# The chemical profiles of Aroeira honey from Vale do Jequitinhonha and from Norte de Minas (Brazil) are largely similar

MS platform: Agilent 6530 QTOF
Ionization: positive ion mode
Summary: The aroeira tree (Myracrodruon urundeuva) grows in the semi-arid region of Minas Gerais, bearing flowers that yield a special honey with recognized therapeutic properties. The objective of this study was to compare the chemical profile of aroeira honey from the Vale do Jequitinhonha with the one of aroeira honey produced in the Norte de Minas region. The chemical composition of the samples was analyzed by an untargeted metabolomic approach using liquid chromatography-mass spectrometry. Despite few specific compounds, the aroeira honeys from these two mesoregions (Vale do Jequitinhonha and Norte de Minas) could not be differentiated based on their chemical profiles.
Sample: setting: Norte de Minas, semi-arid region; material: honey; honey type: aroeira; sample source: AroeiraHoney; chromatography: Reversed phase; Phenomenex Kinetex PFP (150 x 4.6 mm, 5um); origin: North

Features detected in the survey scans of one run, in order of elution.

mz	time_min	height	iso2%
331.132	10.03	1.4e3	-
391.287	10.03	1.4e3	-
109.028	10.04	1.5e3	-
393.104	10.05	1.6e3	-
144.100	10.05	1.1e3	-
308.146	10.06	2.4e3	-
145.120	10.06	1.1e3	-
123.097	10.06	2.3e3	-
210.119	10.06	1.1e3	-
118.915	10.07	2.0e3	-
179.069	10.08	4.6e3	-
146.059	10.08	3.0e3	-
155.032	10.08	2.1e3	-
363.196	10.08	2.0e3	-
414.269	10.08	1.7e3	-
259.151	10.08	1.5e3	-
261.123	10.08	1.4e3	-
247.025	10.08	1.2e3	-
303.144	10.08	1.1e3	-
151.111	10.09	2.9e3	-
363.200	10.09	2.4e3	-
245.077	10.09	1.4e3	-
261.053	10.09	1.3e3	-
114.949	10.09	1.2e3	-
255.108	10.10	3.0e3	-
151.073	10.10	1.3e3	-
321.124	10.10	1.2e3	-
169.120	10.10	1.1e3	-
150.090	10.11	3.5e3	-
127.037	10.11	2.9e3	-
353.109	10.11	2.2e3	-
413.070	10.11	1.5e3	-
132.082	10.11	1.3e3	-
216.977	10.11	1.2e3	-
287.056	10.11	1.1e3	-
231.077	10.11	2.3e3	-
185.071	10.11	1.6e3	-
357.152	10.11	1.5e3	-
533.217	10.11	1.2e3	-
300.122	10.12	4.6e3	-
206.080	10.12	4.0e3	-
132.043	10.12	3.8e3	-
148.075	10.12	3.7e3	-
231.076	10.12	2.5e3	-
133.063	10.12	2.5e3	-
176.070	10.12	1.8e3	-
362.194	10.12	1.7e3	-
377.084	10.12	1.4e3	-
207.096	10.12	1.3e3	-
378.140	10.12	1.2e3	-
367.077	10.13	4.7e3	-
423.087	10.13	3.3e3	-
162.090	10.13	3.2e3	-
254.117	10.13	2.7e3	-
136.074	10.13	2.6e3	-
333.148	10.13	2.1e3	-
184.006	10.13	1.2e3	-
204.062	10.13	1.2e3	-
341.213	10.13	1.1e3	-
150.126	10.14	1.2e3	-
333.184	10.15	2.6e3	-
476.305	10.15	2.5e3	-
215.125	10.15	1.4e3	-
238.043	10.15	1.1e3	-
348.106	10.16	2.5e3	-
459.277	10.16	2.3e3	-
267.113	10.16	1.3e3	-
188.039	10.16	1.1e3	-
211.086	10.16	1.8e3	-
103.053	10.16	1.6e3	-
315.144	10.16	1.3e3	-
180.100	10.17	2.0e3	-
167.061	10.17	1.5e3	-
324.113	10.17	1.5e3	-
439.183	10.17	1.4e3	-
283.102	10.17	1.4e3	-
273.093	10.17	1.1e3	-
102.127	10.18	2.1e3	-
171.090	10.18	1.6e3	-
307.109	10.18	1.1e3	-
200.105	10.19	2.7e3	-
227.109	10.19	2.6e3	-
331.139	10.19	1.6e3	-
116.930	10.19	1.5e3	-
159.010	10.19	1.2e3	-
517.226	10.19	1.1e3	-
455.181	10.20	5.2e3	-
134.061	10.20	2.4e3	-
414.162	10.20	1.4e3	-
387.145	10.20	1.2e3	-
273.182	10.20	1.2e3	-
233.077	10.20	1.1e3	-
126.947	10.20	1.1e3	-
134.059	10.21	3.2e3	-
211.027	10.21	2.4e3	-
213.071	10.21	2.2e3	-
335.100	10.21	1.7e3	-
217.104	10.21	1.3e3	-
249.145	10.22	2.0e3	-
353.151	10.22	1.9e3	-
109.067	10.22	1.8e3	-
306.205	10.22	1.6e3	-
433.140	10.22	1.5e3	-
170.995	10.22	1.5e3	-
495.239	10.22	1.4e3	-
181.085	10.22	1.4e3	-
201.121	10.22	1.3e3	-
267.117	10.22	1.2e3	-
274.108	10.22	1.2e3	-
281.173	10.22	1.1e3	-
209.152	10.22	2.8e3	-
186.149	10.22	1.3e3	-
373.148	10.23	1.4e3	-
441.297	10.23	1.3e3	-
241.097	10.24	2.4e3	-
127.073	10.24	1.4e3	-
375.119	10.24	1.2e3	-
381.143	10.25	2.5e3	-
216.120	10.25	1.1e3	-
269.128	10.27	2.5e3	-
273.098	10.27	1.9e3	-
153.129	10.27	1.3e3	-
118.917	10.27	2.1e3	-
297.097	10.27	2.1e3	-
323.138	10.27	2.0e3	-
273.093	10.28	2.0e3	-
189.126	10.29	4.7e3	-
119.085	10.29	3.6e3	-
308.110	10.29	1.9e3	-
161.130	10.30	2.9e3	-
107.084	10.30	2.9e3	-
147.115	10.30	2.8e3	-
306.111	10.30	2.7e3	-
160.073	10.30	2.6e3	-
123.097	10.30	2.6e3	-
105.069	10.30	2.5e3	-
475.206	10.30	2.2e3	-
351.134	10.30	1.6e3	-
165.053	10.30	1.1e3	-
439.185	10.31	4.6e3	-
165.126	10.31	2.8e3	-
109.065	10.31	1.9e3	-
327.134	10.31	1.8e3	-
369.144	10.31	1.6e3	-
309.100	10.32	2.2e3	-
135.115	10.32	2.0e3	-
262.107	10.32	1.4e3	-
201.121	10.32	1.2e3	-
242.117	10.32	1.1e3	-
303.145	10.32	1.1e3	-
348.103	10.33	2.8e3	-
104.106	10.33	1.1e3	-
270.112	10.33	2.3e3	-
258.111	10.33	1.5e3	-
317.117	10.33	1.3e3	-
185.106	10.33	1.3e3	-
207.100	10.33	1.1e3	-
288.122	10.34	5.0e3	-
335.102	10.34	2.1e3	-
414.272	10.34	1.7e3	-
136.110	10.34	1.2e3	-
399.220	10.34	1.1e3	-
348.132	10.35	3.3e3	-
307.107	10.35	1.2e3	-
449.791	10.35	1.2e3	-
181.055	10.35	1.1e3	-
241.105	10.37	2.0e3	-
199.063	10.37	1.3e3	-
359.229	10.37	1.2e3	-
285.121	10.37	1.1e3	-
265.022	10.38	1.5e3	-
261.124	10.38	1.3e3	-
284.182	10.38	1.2e3	-
279.158	10.38	1.2e3	-
109.068	10.38	1.1e3	-
297.236	10.38	1.5e3	-
315.134	10.39	3.4e3	-
144.079	10.39	2.2e3	-
137.094	10.39	2.1e3	-
265.099	10.39	1.4e3	-
455.179	10.39	1.2e3	-
333.149	10.40	2.0e3	-
201.124	10.40	1.2e3	-
309.100	10.41	2.1e3	-
161.132	10.41	1.6e3	-
110.069	10.41	1.3e3	-
163.111	10.41	1.2e3	-
216.120	10.41	1.1e3	-
123.079	10.42	5.0e3	-
120.080	10.42	4.9e3	-
147.116	10.42	2.4e3	-
100.955	10.42	2.2e3	-
161.129	10.42	1.9e3	-
385.147	10.42	1.6e3	-
365.107	10.42	1.4e3	-
111.089	10.42	1.3e3	-
137.963	10.42	1.3e3	-
121.100	10.43	3.2e3	-
207.098	10.43	3.4e3	-
165.126	10.43	2.7e3	-
